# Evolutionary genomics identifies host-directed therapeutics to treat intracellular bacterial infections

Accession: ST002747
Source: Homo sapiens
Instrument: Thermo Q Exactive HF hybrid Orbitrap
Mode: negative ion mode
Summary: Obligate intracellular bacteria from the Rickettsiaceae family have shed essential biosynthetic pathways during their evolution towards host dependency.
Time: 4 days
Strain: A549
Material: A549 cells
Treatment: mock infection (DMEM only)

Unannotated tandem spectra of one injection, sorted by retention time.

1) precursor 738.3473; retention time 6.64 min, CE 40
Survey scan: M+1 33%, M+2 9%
53.0276 (5), 59.0125 (100), 75.0376 (5), 129.8246 (4), 137.0560 (5), 185.9572 (5), 191.1696 (4), 291.2344 (22), 301.7726 (7), 301.8117 (9), 305.2495 (10)

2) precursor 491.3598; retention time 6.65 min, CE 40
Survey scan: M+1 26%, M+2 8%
62.0654 (60), 119.8556 (67), 301.7767 (100), 301.8104 (92)

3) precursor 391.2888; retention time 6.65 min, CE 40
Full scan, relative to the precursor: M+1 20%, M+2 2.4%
59.0126 (100), 301.7964 (3), 331.2707 (3)

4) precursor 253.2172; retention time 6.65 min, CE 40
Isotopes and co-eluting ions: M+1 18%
189.8314 (1), 253.2173 (100)

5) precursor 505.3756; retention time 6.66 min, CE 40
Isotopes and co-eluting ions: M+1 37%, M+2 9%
59.0125 (100), 108.9593 (3), 295.7608 (3), 301.7780 (10), 331.2675 (3), 445.3524 (7), 474.8847 (3)

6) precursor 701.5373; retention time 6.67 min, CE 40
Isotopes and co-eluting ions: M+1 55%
54.0616 (6), 59.0126 (100), 61.9871 (8), 104.8540 (6), 233.7634 (7), 281.2472 (13), 282.2510 (10), 301.7802 (10), 701.5309 (9)

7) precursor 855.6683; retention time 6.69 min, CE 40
78.9578 (100), 168.0424 (28), 174.9654 (3), 175.8965 (3), 226.9529 (3), 301.7848 (7), 305.2487 (14), 306.2513 (12), 443.3799 (3), 781.4320 (4), 781.5966 (10), 795.6393 (55)

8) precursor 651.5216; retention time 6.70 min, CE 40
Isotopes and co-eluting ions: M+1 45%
59.0126 (100), 101.9891 (3), 231.9388 (4), 233.9404 (3), 301.7981 (5), 420.1584 (4), 592.9425 (3)

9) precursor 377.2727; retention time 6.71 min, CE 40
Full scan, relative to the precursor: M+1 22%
50.6819 (48), 61.8009 (53), 67.9522 (52), 110.2705 (50), 130.7231 (53), 157.6430 (50), 183.7569 (53), 301.8055 (100), 330.7051 (49), 337.6459 (54)

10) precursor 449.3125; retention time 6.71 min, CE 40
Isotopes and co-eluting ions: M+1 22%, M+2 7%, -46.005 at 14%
51.3028 (92), 55.5878 (76), 60.0334 (100), 65.6792 (90), 106.3911 (77)

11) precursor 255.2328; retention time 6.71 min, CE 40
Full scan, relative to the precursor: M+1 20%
255.1995 (1), 255.2326 (100)

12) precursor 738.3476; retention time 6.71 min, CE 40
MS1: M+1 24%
59.0126 (100), 294.9053 (7), 301.7654 (26), 301.8091 (53), 477.2934 (9)
